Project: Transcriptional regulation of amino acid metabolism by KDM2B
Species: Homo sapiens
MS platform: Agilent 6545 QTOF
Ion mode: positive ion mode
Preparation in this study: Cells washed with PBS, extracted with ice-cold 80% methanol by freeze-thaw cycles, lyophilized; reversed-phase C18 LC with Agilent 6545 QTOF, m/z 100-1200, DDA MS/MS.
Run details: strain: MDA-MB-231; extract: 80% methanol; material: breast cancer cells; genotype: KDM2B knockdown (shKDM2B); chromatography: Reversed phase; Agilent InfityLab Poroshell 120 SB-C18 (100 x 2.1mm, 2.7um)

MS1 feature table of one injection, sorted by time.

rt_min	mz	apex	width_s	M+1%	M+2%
3.43	132.9581	7.6e5	580	-	-
3.43	253.1179	5.0e5	4	13	-
3.43	180.1013	1.6e5	16	-	-
3.44	187.0077	2.4e5	173	-	-
3.45	297.1071	6.6e5	5	16	2
3.48	104.9635	5.9e5	186	-	-
3.48	204.1225	3.1e5	6	12	-
3.50	180.0687	1.6e6	4	-	-
3.50	217.1543	7.0e5	4	-	-
3.51	311.1226	5.5e5	4	16	-
3.51	287.0760	4.5e5	4	20	-
3.51	573.1452	2.6e5	4	23	-
3.51	318.1650	1.9e5	4	16	-
3.54	308.0729	1.1e6	4	10	7
3.54	314.0908	5.6e5	4	24	-
3.54	324.0672	2.0e5	4	-	-
3.55	322.1868	1.8e5	4	16	-
3.58	205.0154	3.5e5	5	-	-
3.58	220.1709	2.9e5	3	-	-
3.58	236.0335	2.6e5	4	-	-
3.58	192.1205	2.3e5	5	-	-
3.58	189.0428	2.1e5	5	-	-
3.58	252.1605	2.0e5	4	-	-
3.58	394.1275	1.6e5	4	16	-
3.60	323.0684	1.7e5	4	23	-
3.61	294.1442	9.8e5	4	14	-
3.62	367.1494	2.4e5	4	22	-
3.62	351.0404	2.0e5	12	-	-
3.63	372.2105	1.0e6	4	37	-
3.64	122.0964	9.2e5	26	-	-
3.64	127.0389	4.9e5	23	-	-
3.64	401.2142	2.6e5	4	16	-
3.67	215.0477	3.9e5	4	-	-
3.67	267.1332	3.9e5	4	-	-
3.67	178.1070	2.9e5	5	-	-
3.67	278.1167	2.4e5	4	-	-
3.68	362.1549	3.8e5	4	14	-
3.68	169.0606	1.8e5	4	-	-
3.69	281.1123	9.7e5	4	14	2
3.72	134.9963	7.9e5	73	-	-
